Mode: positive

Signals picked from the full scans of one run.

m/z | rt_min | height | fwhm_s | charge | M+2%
133.975 | 11.26 | 6.0e1 | 45 | - | -
243.880 | 11.41 | 4.7e1 | 7 | - | -
186.969 | 11.44 | 4.8e1 | 9 | - | -
140.991 | 11.48 | 7.3e1 | 11 | - | -
184.986 | 11.48 | 7.2e1 | 9 | - | -
158.962 | 11.53 | 5.3e1 | 12 | - | -
186.973 | 11.60 | 4.9e1 | 10 | - | -
184.985 | 11.65 | 7.6e1 | 164 | - | -
243.885 | 11.65 | 4.4e1 | 14 | - | -
111.018 | 11.70 | 2.1e2 | 8 | - | -
112.015 | 11.70 | 8.8e1 | 8 | - | -
140.994 | 11.73 | 6.2e1 | 6 | - | -
101.008 | 11.73 | 5.5e1 | 21 | - | -
158.962 | 11.83 | 5.4e1 | 26 | - | -
139.987 | 11.87 | 5.2e1 | 137 | - | -
112.016 | 11.92 | 9.0e1 | 6 | - | -
133.974 | 12.00 | 4.7e1 | 16 | - | -
528.411 | 12.04 | 4.9e1 | 11 | - | -
484.385 | 12.06 | 4.8e1 | 9 | - | -
484.377 | 12.07 | 5.1e1 | 9 | - | -
440.355 | 12.09 | 4.7e1 | 9 | - | -
111.017 | 12.21 | 1.8e2 | 7 | - | -
112.015 | 12.21 | 7.2e1 | 7 | - | -
140.994 | 12.24 | 5.5e1 | 32 | - | -
356.277 | 12.26 | 7.0e1 | 8 | - | -
243.884 | 12.28 | 5.8e1 | 82 | - | -
370.290 | 12.28 | 4.6e1 | 8 | - | -
140.988 | 12.33 | 6.2e1 | 6 | - | -
133.974 | 12.35 | 4.8e1 | 20 | - | -
243.881 | 12.38 | 5.6e1 | 10 | - | -
145.954 | 12.46 | 6.7e1 | 22 | - | -
371.096 | 12.60 | 1.3e2 | 7 | 1 | 27
149.024 | 12.63 | 8.2e1 | 9 | 1 | -
145.956 | 12.70 | 6.1e1 | 5 | - | -
112.016 | 12.75 | 8.3e1 | 6 | - | -
140.991 | 12.91 | 6.1e1 | 12 | - | -
139.988 | 13.01 | 4.9e1 | 20 | - | -
111.017 | 13.11 | 2.2e2 | 4 | - | -
112.015 | 13.11 | 9.9e1 | 4 | - | -
141.960 | 13.14 | 4.7e1 | 76 | - | -
140.989 | 13.31 | 8.4e1 | 17 | - | -
145.955 | 13.40 | 7.9e1 | 78 | - | -
111.018 | 13.54 | 2.7e2 | 10 | - | -
112.015 | 13.54 | 1.4e2 | 7 | 1 | -
139.987 | 13.54 | 4.6e1 | 40 | - | -
140.993 | 13.60 | 6.3e1 | 13 | - | -
139.988 | 13.74 | 5.1e1 | 56 | - | -
182.961 | 13.81 | 6.5e1 | 98 | - | -
746.556 | 13.82 | 5.5e1 | 39 | 1 | -
702.530 | 13.91 | 9.4e1 | 12 | 1 | -
112.016 | 13.93 | 8.0e1 | 8 | - | -
658.508 | 13.94 | 8.9e1 | 30 | - | -
614.479 | 13.98 | 9.8e1 | 15 | 1 | -
570.455 | 14.01 | 9.2e1 | 15 | 1 | -
113.965 | 14.03 | 4.6e1 | 43 | - | -
526.428 | 14.06 | 8.1e1 | 38 | - | -
495.173 | 14.08 | 4.5e1 | 7 | - | -
446.119 | 14.10 | 8.0e1 | 9 | - | -
371.101 | 14.10 | 5.5e1 | 7 | - | -
463.128 | 14.11 | 7.1e1 | 7 | 1 | 33
445.121 | 14.13 | 1.5e2 | 7 | - | -
494.172 | 14.13 | 9.2e1 | 8 | - | -
140.993 | 14.13 | 6.2e1 | 28 | - | -
702.541 | 14.16 | 8.4e1 | 32 | - | -
702.531 | 14.18 | 7.2e1 | 13 | - | -
145.955 | 14.18 | 5.4e1 | 47 | - | -
614.484 | 14.27 | 7.0e1 | 20 | 1 | -
570.459 | 14.30 | 8.2e1 | 8 | - | -
243.883 | 14.33 | 7.0e1 | 32 | - | -
184.987 | 14.39 | 5.1e1 | 26 | - | -
112.015 | 14.40 | 7.7e1 | 23 | - | -
482.403 | 14.40 | 5.4e1 | 27 | - | -
182.960 | 14.50 | 6.6e1 | 12 | - | -
658.512 | 14.52 | 5.4e1 | 9 | - | -
256.261 | 14.67 | 1.2e2 | 7 | 1 | -
427.375 | 14.71 | 6.6e1 | 20 | - | -
270.277 | 14.86 | 1.5e2 | 6 | - | -
282.277 | 14.91 | 2.6e2 | 6 | 1 | -
117.961 | 15.05 | 6.4e1 | 11 | - | -
111.018 | 15.10 | 2.4e2 | 14 | - | -
140.994 | 15.10 | 4.7e1 | 13 | - | -
100.507 | 15.12 | 3.4e2 | 41 | - | -
100.011 | 15.12 | 9.8e1 | 38 | - | -
112.016 | 15.12 | 8.2e1 | 14 | - | -
101.009 | 15.12 | 6.5e1 | 43 | - | -
141.961 | 15.13 | 4.7e1 | 12 | - | -
182.961 | 15.17 | 8.6e1 | 48 | - | -
184.985 | 15.18 | 5.5e1 | 47 | - | -
245.881 | 15.20 | 5.0e1 | 13 | - | -
243.883 | 15.22 | 1.0e2 | 51 | - | -
115.964 | 15.24 | 1.9e2 | 35 | 1 | 49
138.978 | 15.24 | 9.6e1 | 32 | - | -
133.975 | 15.25 | 4.9e1 | 18 | - | -
140.984 | 15.27 | 6.6e1 | 4 | - | -
101.507 | 15.27 | 6.6e1 | 38 | - | -
112.016 | 15.27 | 5.4e1 | 10 | - | -
145.955 | 15.29 | 4.9e1 | 41 | - | -
113.964 | 15.34 | 5.0e1 | 44 | - | -
554.172 | 15.35 | 9.8e1 | 5 | 1 | 44
371.097 | 15.37 | 9.0e1 | 5 | - | -
568.185 | 15.39 | 6.3e1 | 6 | - | -
133.975 | 15.42 | 5.8e1 | 13 | - | -
271.270 | 15.52 | 1.0e3 | 5 | 1 | -
272.273 | 15.52 | 2.6e2 | 8 | - | -
256.262 | 15.52 | 6.3e1 | 9 | - | -
111.018 | 15.58 | 2.6e2 | 4 | - | -
112.015 | 15.58 | 1.1e2 | 4 | - | -
243.882 | 15.58 | 7.4e1 | 14 | - | -
271.271 | 15.68 | 8.7e1 | 12 | - | -
406.325 | 15.68 | 4.5e1 | 11 | - | -
570.448 | 15.69 | 4.5e1 | 19 | - | -
338.338 | 15.73 | 4.3e2 | 11 | 1 | -
384.344 | 15.73 | 2.7e2 | 9 | 1 | -
484.404 | 15.73 | 8.0e1 | 9 | 1 | -
484.397 | 15.80 | 6.0e1 | 12 | - | -
408.927 | 15.85 | 8.5e1 | 9 | - | -
243.884 | 15.92 | 6.8e1 | 29 | - | -
147.935 | 15.97 | 4.9e1 | 14 | - | -
143.960 | 15.97 | 4.7e1 | 29 | - | -
284.292 | 16.02 | 2.3e2 | 5 | 1 | -
310.307 | 16.09 | 2.3e2 | 7 | - | -
284.289 | 16.12 | 4.7e1 | 5 | - | -
147.933 | 16.22 | 5.7e1 | 92 | - | -
149.932 | 16.31 | 5.2e1 | 95 | - | -
102.090 | 16.32 | 4.6e1 | 16 | - | -
101.070 | 16.49 | 2.8e2 | 118 | - | -
391.288 | 16.75 | 8.7e1 | 6 | - | -
536.165 | 17.06 | 1.4e2 | 5 | 1 | 41
338.340 | 17.09 | 1.8e2 | 5 | - | -
228.196 | 17.09 | 6.2e1 | 4 | - | -
102.128 | 17.60 | 7.4e1 | 7 | 1 | -
102.091 | 17.62 | 9.2e1 | 12 | - | -
226.952 | 17.74 | 9.7e1 | 5 | - | -
430.912 | 17.75 | 5.2e1 | 7 | - | -
494.803 | 17.82 | 1.4e2 | 7 | - | -
243.885 | 17.82 | 9.5e1 | 5 | - | -
100.012 | 17.84 | 1.7e2 | 6 | - | -
365.792 | 17.84 | 6.7e1 | 8 | - | -
102.508 | 17.84 | 6.3e1 | 3 | - | -
272.882 | 17.84 | 5.5e1 | 11 | - | -
137.965 | 17.85 | 2.3e2 | 8 | - | -
154.968 | 17.85 | 2.2e2 | 9 | - | -
178.990 | 17.85 | 1.1e2 | 5 | - | -
299.885 | 17.85 | 8.0e1 | 10 | - | -
126.967 | 17.85 | 7.3e1 | 13 | - | -
271.889 | 17.85 | 7.3e1 | 7 | - | -
110.976 | 17.85 | 5.6e1 | 7 | - | -
140.953 | 17.87 | 2.9e2 | 9 | - | -
108.962 | 17.87 | 1.1e2 | 11 | - | -
103.959 | 17.87 | 6.0e1 | 8 | - | -
111.018 | 17.89 | 2.1e2 | 9 | - | -
112.016 | 17.89 | 7.1e1 | 9 | - | -
182.971 | 17.92 | 1.6e2 | 9 | - | -
263.863 | 17.94 | 8.9e1 | 12 | - | -
262.859 | 17.94 | 8.9e1 | 14 | - | -
136.459 | 17.94 | 6.0e1 | 13 | - | -
258.881 | 17.96 | 2.1e2 | 7 | - | -
112.957 | 17.96 | 1.8e2 | 14 | - | -
263.867 | 17.96 | 9.0e1 | 9 | - | -
260.872 | 17.96 | 8.8e1 | 10 | - | -
494.811 | 17.96 | 6.1e1 | 9 | - | -
131.975 | 17.96 | 4.8e1 | 15 | - | -
141.957 | 17.97 | 8.2e2 | 19 | - | -
113.961 | 17.97 | 7.0e2 | 15 | - | -
114.969 | 17.97 | 1.8e2 | 14 | - | -
128.952 | 17.97 | 1.8e2 | 17 | - | -
246.862 | 17.97 | 1.8e2 | 14 | - | -
408.783 | 17.97 | 1.5e2 | 12 | - | -
142.963 | 17.97 | 1.2e2 | 16 | - | -
117.936 | 17.97 | 1.2e2 | 17 | - | -
287.886 | 17.97 | 1.1e2 | 12 | - | -
185.984 | 17.97 | 9.8e1 | 15 | - | -
275.885 | 17.97 | 9.0e1 | 4 | - | -
111.971 | 17.97 | 8.6e1 | 15 | - | -
139.965 | 17.97 | 7.2e1 | 13 | - | -
158.960 | 17.99 | 6.7e2 | 22 | - | -
303.879 | 17.99 | 2.2e2 | 7 | - | -
130.966 | 17.99 | 1.8e2 | 17 | - | -
145.957 | 17.99 | 9.8e1 | 12 | - | -
410.786 | 17.99 | 6.4e1 | 14 | - | -
451.780 | 17.99 | 4.7e1 | 15 | - | -
159.967 | 18.01 | 1.1e2 | 18 | - | -
155.003 | 18.01 | 7.6e1 | 17 | - | -
156.968 | 18.01 | 6.6e1 | 16 | - | -
512.817 | 18.01 | 5.9e1 | 12 | - | -
482.693 | 18.02 | 5.0e1 | 9 | - | -
259.856 | 18.04 | 1.0e2 | 15 | - | -
257.851 | 18.04 | 7.7e1 | 15 | - | -
256.857 | 18.04 | 7.3e1 | 18 | - | -
300.858 | 18.04 | 7.0e1 | 15 | - | -
253.854 | 18.06 | 5.4e1 | 20 | - | -
442.764 | 18.08 | 4.8e1 | 14 | - | -
443.763 | 18.08 | 4.8e1 | 12 | - | -
145.928 | 18.52 | 6.8e1 | 14 | - | -
154.965 | 18.55 | 4.4e1 | 26 | - | -
186.965 | 18.77 | 1.1e2 | 9 | - | -
297.084 | 18.94 | 5.4e1 | 18 | - | -
145.954 | 18.98 | 1.5e2 | 48 | - | -
145.929 | 19.03 | 6.0e1 | 15 | - | -
114.957 | 19.06 | 4.7e1 | 23 | - | -
